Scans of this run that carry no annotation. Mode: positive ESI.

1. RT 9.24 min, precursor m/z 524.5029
524.5073:100 506.4934:69 270.2816:41 507.4968:26 252.2672:18 271.2811:15 504.4727:13 262.2503:9 521.3585:9 480.3329:8 506.4303:8 190.9003:7 254.2398:7 90.0605:7 98.9856:7 288.2848:7 87.0551:7 300.2802:6

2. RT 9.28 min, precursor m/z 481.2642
481.2612:100 479.3213:13 98.9840:5 100.9899:2 311.1329:2 479.2359:1 435.3623:1 437.3771:1 229.1027:1 479.2695:1 133.0818:1 89.0600:1 151.1563:1 478.3779:1 206.1230:1 192.8835:1 235.9645:1 436.2679:1

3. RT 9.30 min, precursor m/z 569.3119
569.3151:100 566.5742:15 310.3105:10 311.3098:9 282.2881:7 283.2820:5 299.2990:5 567.5813:4 281.2962:3 327.3381:3 328.3402:2 548.5411:2 347.0875:2 567.3799:2 233.1693:2 175.0081:2 137.0667:2 300.2786:2

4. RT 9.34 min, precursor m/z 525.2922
525.2886:100 506.4926:8 252.2696:6 270.2797:4 288.2894:4 489.4911:3 507.4976:3 522.5947:3 271.2803:2 101.0698:2 505.5002:2 485.3696:1 283.1731:1 81.0613:1 210.0956:1 238.2542:1 125.0940:1 293.2720:1

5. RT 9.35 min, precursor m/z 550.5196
550.5215:100 270.2782:48 532.5132:40 252.2671:25 479.3326:17 288.2890:17 240.2681:16 532.9650:16 239.1589:15 489.3857:15 533.5110:15 159.1159:13 190.0552:12 479.4313:12 515.5214:12 272.8865:11 135.0849:11 263.2386:11

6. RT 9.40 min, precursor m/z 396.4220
396.4229:100 394.2112:45 207.1062:5 227.1001:5 133.0828:5 158.1474:4 221.2337:4 230.1238:4 125.1275:4 304.0601:4 256.2374:4 377.1744:4 200.1965:4 227.1414:3 394.1358:3 177.1071:3 236.1389:3 284.2899:3

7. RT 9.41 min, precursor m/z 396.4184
396.4214:100 394.2108:62 172.1668:7 393.2084:7 394.3152:7 145.0686:5 133.0860:4 284.2912:4 339.2637:4 196.1188:4 362.3101:4 394.2588:4 113.1277:4 261.1339:4 364.1777:3 394.1606:3 377.3201:3 335.2145:3

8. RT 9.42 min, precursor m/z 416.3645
151.0750:100 416.3638:86 150.0610:14 152.0786:13 205.1228:10 123.0780:9 414.2853:8 85.1014:8 191.1080:7 177.0839:6 159.0819:6 176.0868:6 271.1589:6 174.1037:5 175.1505:5 89.0809:4 122.0681:4 95.0460:4

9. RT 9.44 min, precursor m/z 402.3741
402.3742:100 400.3094:13 114.0887:8 382.8409:6 159.1118:5 215.1760:5 255.2296:4 245.0556:4 97.0997:4 140.1021:4 369.3650:4 194.1504:4 91.0526:4 201.0390:4 400.2634:4 217.1918:4 206.0760:4 254.0623:4

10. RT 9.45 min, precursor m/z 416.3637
416.3640:100 151.0748:54 150.0655:9 191.1057:7 152.0792:6 177.0907:6 192.1102:6 205.1266:4 119.0895:3 371.2396:3 207.1348:2 165.0942:2 252.1703:2 164.0826:2 371.2126:2 89.0591:2 122.0773:2 153.0809:2

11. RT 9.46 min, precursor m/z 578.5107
578.5092:100 575.4040:17 517.4157:9 576.4070:9 536.3868:7 116.9934:6 335.2789:6 517.3111:6 560.9325:6 435.3621:6 518.4332:5 576.5078:5 576.6205:4 98.9817:4 251.0842:4 396.3920:4 563.5140:4 148.0878:4

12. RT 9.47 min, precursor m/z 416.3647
416.3667:100 151.0737:71 191.1059:24 177.0900:21 150.0661:17 152.0775:11 192.1069:10 123.0801:9 124.0859:9 179.1779:7 312.3052:5 277.9786:5 99.1190:5 414.2934:5 414.6842:5 245.1857:5 123.1184:5 206.1159:5

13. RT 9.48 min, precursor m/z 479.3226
98.9830:100 479.3269:70 267.1726:17 435.3595:16 436.3628:15 459.2812:12 89.0561:9 268.1731:8 476.3035:8 311.1362:8 133.0886:6 85.1003:5 228.2348:5 477.2985:5 116.9926:4 87.0452:4 431.3606:4 460.2894:3

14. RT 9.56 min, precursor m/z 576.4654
576.4651:100 574.4097:17 143.0847:15 573.4052:12 573.3774:10 361.3186:10 555.5708:9 282.2887:8 574.8799:8 559.5518:7 300.1852:7 310.3002:7 351.3275:7 445.3709:7 509.2474:7 325.1827:6 365.1690:6 359.3136:6

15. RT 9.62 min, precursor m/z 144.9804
121.9644:100 144.9805:18 131.9620:14 104.0422:5

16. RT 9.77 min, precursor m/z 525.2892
525.2891:100 508.5120:9 252.2667:4 509.5150:3 242.2472:2 270.2820:2 284.2997:2 256.2628:2 302.3111:2 266.2864:1 133.0839:1 96.9072:1 490.4963:1 230.1248:1 523.4373:1 520.7467:1 243.2084:1 249.2568:1

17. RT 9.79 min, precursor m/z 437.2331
437.2354:100 98.9833:65 116.9930:4 267.1731:2 100.9899:1 435.3541:1 80.9707:1

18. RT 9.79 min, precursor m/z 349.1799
349.1818:100 347.3375:12 347.1695:2 334.0860:2 225.1027:1 219.1890:1 347.2014:1

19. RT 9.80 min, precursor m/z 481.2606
481.2609:100 479.3247:16 311.1395:2 124.9365:1 283.0582:1 124.0083:1 186.1222:1 347.9337:1 464.3762:1

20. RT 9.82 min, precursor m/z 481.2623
481.2609:100 479.3223:21 124.9357:1 479.2422:1 313.2653:1 283.1789:1 324.3553:1 113.1320:1 377.2204:1

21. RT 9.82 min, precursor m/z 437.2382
437.2354:100 98.9832:59 116.9943:7 267.1759:2 85.0993:1 370.9841:1 171.0659:1 169.1940:1 347.1857:1 214.1281:1 213.7685:1 117.0895:1 435.2037:1 435.4050:1

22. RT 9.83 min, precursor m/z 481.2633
481.2625:100 479.3268:27 227.2019:1 311.1342:1 315.2056:1 133.0300:1

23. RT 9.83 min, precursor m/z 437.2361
437.2346:100 98.9834:57 116.9942:2 435.3610:2 100.9895:1 267.1732:1 115.0119:1

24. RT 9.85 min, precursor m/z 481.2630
481.2628:100 479.3246:26 98.9832:1 479.2493:1 311.1327:1 352.3987:1 312.1468:1 100.9880:1 189.1001:1 435.3735:1 479.4304:1 124.9355:1

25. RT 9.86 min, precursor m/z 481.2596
481.2623:100 479.3240:23 124.9371:2 98.9832:1 266.9242:1 208.1910:1 382.4052:1 344.9843:1 226.1337:1 311.1409:1 121.1045:1 282.2279:1 271.2579:1 402.1552:1 87.0438:1

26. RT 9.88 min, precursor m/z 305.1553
305.1560:100 91.0535:20 212.2433:7 160.1068:6 231.0991:5 266.0908:5 223.1066:4 303.2005:4 247.0946:4 303.1484:4 303.2481:3

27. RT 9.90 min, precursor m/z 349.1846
349.1833:100 347.3378:11 347.2639:3 309.0937:2 333.1412:1

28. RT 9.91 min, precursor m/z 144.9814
121.9651:100 144.9804:26 131.9608:17 104.0428:3 128.1065:2 123.9713:2

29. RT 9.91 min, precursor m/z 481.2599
481.2610:100 479.3229:13 98.9820:2 479.5389:1 124.9357:1 479.2656:1 267.1701:1 409.3948:1 221.0220:1 397.4216:1 454.2333:1 117.0895:1 201.0800:1 422.4332:1 101.0662:1 178.8360:1

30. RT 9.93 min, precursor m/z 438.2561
98.9836:100 116.9927:5 99.9828:4 80.9744:4 142.0547:4 432.4363:3 91.0628:3 100.9860:3 268.1724:3 436.3891:3 319.1949:3 394.0687:2 434.6920:2

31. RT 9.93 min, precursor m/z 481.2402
479.3214:100 311.1433:16 98.9839:15 111.1186:9 124.9341:8 153.0973:8 479.2204:7 403.2705:7 168.0710:6 307.3490:6 363.1840:6 267.1756:6 395.2209:6 461.2922:6 255.7975:5 467.3535:5 312.1327:5 157.0236:5

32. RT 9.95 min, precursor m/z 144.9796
121.9658:100 144.9807:34 131.9599:18 85.0362:6 122.9670:4 123.9638:2 103.0528:2 122.0117:2 129.0174:1

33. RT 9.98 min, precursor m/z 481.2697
479.3245:100 311.1409:8 479.1876:5 98.9837:5 100.9899:4 266.3134:4 133.0613:4 312.8347:4 426.3666:4 478.0978:4 479.3955:4 419.2326:3 478.4604:3

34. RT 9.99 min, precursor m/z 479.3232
479.3243:100 98.9815:13 476.3146:9 311.1355:9 459.2731:7 477.3046:7 460.2801:6 476.3900:5 435.3587:4 477.3972:4 347.9850:4 399.3148:4 426.0517:4 399.7915:4 265.1717:3 210.9450:3 464.9431:3 313.1380:3

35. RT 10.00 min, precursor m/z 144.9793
121.9648:100 144.9815:36 131.9621:26 85.0377:2 123.9625:1 122.9613:1 104.0426:1 103.9570:1

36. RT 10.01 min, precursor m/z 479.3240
479.3262:100 98.9830:13 89.0584:10 460.2871:7 435.3762:7 459.2720:6 477.3133:5 311.1388:4 177.1158:4 343.2297:4 99.0798:4 272.9675:4 175.0853:4 431.3515:3 283.1798:3 438.3626:3 133.0832:3 312.1415:3

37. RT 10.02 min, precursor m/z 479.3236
479.3207:100 98.9836:11 311.1363:6 124.9360:5 477.3037:4 432.3343:4 460.2957:4 184.8965:4 195.9701:4 459.2670:4 476.3113:3 87.0434:3 434.3303:3 145.0826:3 410.3700:3 133.0870:3 424.1066:3 267.1738:3

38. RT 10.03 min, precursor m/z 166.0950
166.0963:100 124.0870:76 148.0890:6 125.0778:5 83.0611:4 123.0748:3 110.0806:2 108.0388:2 93.0695:2

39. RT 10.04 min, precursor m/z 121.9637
121.9650:100 82.0637:17

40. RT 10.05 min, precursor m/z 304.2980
212.2327:100 91.0550:98 162.0442:69 258.1114:60 170.0325:54 80.9482:48 214.7738:48 221.1670:46 231.1217:46 190.0145:38

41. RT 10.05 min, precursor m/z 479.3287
479.3231:100 98.9829:11 133.0865:9 459.2750:7 267.1693:4 465.4009:4 474.9536:4 151.0719:3 311.1332:3 477.3021:3 477.4105:3 460.2675:3 464.5195:3 205.0938:3 328.1858:3 416.2529:3 89.0600:3 444.3623:3

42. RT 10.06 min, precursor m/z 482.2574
479.3261:100 480.3273:42 480.5596:12 413.4517:9 124.9348:8 480.2626:7 479.2469:6 480.5128:6 480.6776:6 453.9643:6 133.0859:6 200.1974:5 465.3901:5 480.4230:5 191.0069:5 479.3870:5 203.1795:5 212.2350:5

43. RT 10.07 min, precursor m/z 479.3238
479.3235:100 476.3177:6 459.2812:5 311.1347:5 177.1124:3 476.4034:3 89.0582:3 133.0802:3 379.8085:3 116.9963:3 250.1523:3 98.9829:2 415.2761:2 152.0687:2 265.1626:2 345.2342:2 477.4551:2 227.1995:2

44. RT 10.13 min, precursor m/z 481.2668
481.2628:100 479.3242:23 311.1319:2 479.4211:1 475.3243:1 479.4593:1 479.2444:1 233.0341:1 433.0368:1 474.2639:1 98.9813:1 443.3481:1 128.9550:1 385.9881:1 478.4095:1

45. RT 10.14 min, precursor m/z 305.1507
212.2341:100 168.0346:78 303.0967:52 190.0148:51 228.0873:43 90.9741:36 91.0571:33 258.0090:33 213.2372:27 261.1228:22 148.0840:21

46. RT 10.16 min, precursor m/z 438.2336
438.2368:100 98.9832:66 336.0002:5 227.2171:5 113.1361:5 133.0859:5 435.2214:4 233.0270:4 435.3656:4 139.8574:4 332.0427:4 434.9828:4 240.9675:3 87.0429:3 185.8893:3 227.2357:3

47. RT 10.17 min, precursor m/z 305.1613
212.2354:100 91.0528:35 170.0312:31 191.0136:31 303.2979:31 148.0085:25

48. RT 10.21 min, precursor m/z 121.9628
121.9644:100 122.0574:6 122.0961:6

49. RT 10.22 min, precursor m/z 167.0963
124.0873:100 167.0998:58 125.0722:20 83.0606:16 126.0961:11 122.0613:8 84.0628:8 122.0980:7 148.0857:6 123.0872:6 126.0716:5

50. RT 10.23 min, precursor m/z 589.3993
589.3978:100 587.5530:10 587.4186:9 250.1050:8 477.2725:8 233.0790:7 534.3523:5 231.1048:5 533.3198:4 247.1808:4 548.3151:4 534.2949:3 301.2800:3 458.3477:3 487.5847:3 525.2830:3 333.2589:3 477.2266:3

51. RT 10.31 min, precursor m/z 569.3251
548.5432:100 284.2971:86 566.5580:61 266.2710:49 81.0677:38 261.9762:38 566.7347:37 302.3007:34 283.2641:32 101.0704:31 301.2972:31 482.2583:30 506.0657:30 158.9666:28 526.4224:25 566.6101:25 432.3229:24 567.6121:23

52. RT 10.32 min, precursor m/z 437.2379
437.2348:100 98.9833:15 116.9953:1 166.1278:1 267.1752:1 218.8400:1 233.0417:1 283.7663:1

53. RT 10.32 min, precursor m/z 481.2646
481.2607:100 479.3228:12 311.1326:2 274.3256:1 479.2504:1 376.6937:1 447.3786:1 227.9149:1 296.3353:1 299.0189:1 223.8721:1 437.2328:1 476.4292:1 479.4207:1 368.3199:1 385.4538:1 478.0916:1

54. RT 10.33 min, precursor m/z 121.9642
121.9644:100 107.0605:9

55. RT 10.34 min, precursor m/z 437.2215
98.9830:100 435.2271:7 162.1148:6 435.2758:5 114.1332:5 284.3018:5 198.9559:5 273.2393:4 392.8993:4 145.0827:4 321.1758:4

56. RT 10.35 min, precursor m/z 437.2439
98.9835:100 435.2291:10 116.9939:9 434.4343:6 407.0002:5 168.0417:5 433.1246:5 177.1580:5 378.2197:5 433.1705:5

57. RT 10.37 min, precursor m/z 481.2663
481.2626:100 479.3205:10 311.1288:1 89.0410:1 479.2401:1 442.9864:1 319.2997:1 437.8683:1 293.1750:1 419.2408:1 329.1489:1 479.7495:1 269.2121:1 421.1852:1

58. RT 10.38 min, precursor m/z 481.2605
481.2622:100 479.3252:14 479.2433:1 378.3251:1 124.9367:1 369.8271:1 477.3462:1 198.9596:1 478.5238:1 312.1482:1 244.2828:1 81.0679:1 461.2917:1 478.4099:1 353.1700:1 165.1357:1 177.9854:1 420.8182:1

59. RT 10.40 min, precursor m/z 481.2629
481.2615:100 479.3236:11 479.2780:2 479.2442:1 417.3574:1 311.1400:1 259.1744:1 453.3577:1 226.0337:1 456.9864:1 479.5460:1 124.9348:1 142.9483:1 226.9404:1 419.2284:1

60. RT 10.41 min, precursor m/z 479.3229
479.3218:100 476.3019:14 177.1102:11 124.9369:11 460.2805:9 311.1340:8 312.1406:8 411.1685:6 396.1095:5 477.3466:5 177.0864:5 98.9811:4 133.0755:4 397.9908:4 462.2686:4 477.4261:4 133.0932:4 459.2748:4

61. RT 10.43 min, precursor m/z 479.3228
479.3266:100 476.3187:11 98.9858:8 124.9389:8 177.1128:7 311.1381:7 459.2791:6 133.0889:5 168.9922:4 90.0636:4 283.1600:4 477.2940:4 323.6968:4 224.1166:4 475.4901:3 456.0808:3 221.1591:3 475.1715:3

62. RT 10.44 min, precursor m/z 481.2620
481.2618:100 479.3220:22 255.1105:1 438.3396:1 311.1316:1 476.2269:1 343.2335:1 345.0129:1 218.1076:1 162.0462:1 301.1695:1 133.0826:1 464.3189:1

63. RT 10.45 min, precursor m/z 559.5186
559.5196:100 101.0756:9 538.5574:5 238.0978:4 518.9920:4 133.0805:4 515.3297:4 126.0582:4 193.0906:3 440.8900:3 168.0361:3 216.9279:3 357.8324:3 457.2807:3 489.3363:3 124.0866:3 514.7490:3 556.4366:3

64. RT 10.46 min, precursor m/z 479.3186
479.3228:100 133.0836:10 459.2759:10 311.1356:9 442.2873:7 325.2765:7 177.1086:6 412.0822:6 221.1344:6 267.1711:6 398.9921:6 202.1092:5 328.1549:5 173.0192:5 175.0948:5 436.2042:5 219.1334:4 459.2204:4

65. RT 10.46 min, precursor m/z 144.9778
121.9652:100 131.9611:26 144.9806:25 132.9629:2 123.9612:2 85.0371:2 122.1047:2 129.9719:1

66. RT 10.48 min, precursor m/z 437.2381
437.2362:100 98.9843:13 267.1698:1 116.9914:1 273.0370:1 368.9864:1 298.9723:1 233.0237:1 261.1313:1 168.0345:1 435.3520:1

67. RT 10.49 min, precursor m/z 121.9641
121.9648:100 122.0989:13 122.0727:6 121.0751:5

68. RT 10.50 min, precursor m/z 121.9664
121.9645:100 104.9549:7

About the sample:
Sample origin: Homo sapiens
Mass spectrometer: maXis impact HD
Run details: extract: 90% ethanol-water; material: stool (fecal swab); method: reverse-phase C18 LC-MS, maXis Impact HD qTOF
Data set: American Gut Phase 1 - Metabolomics
Repository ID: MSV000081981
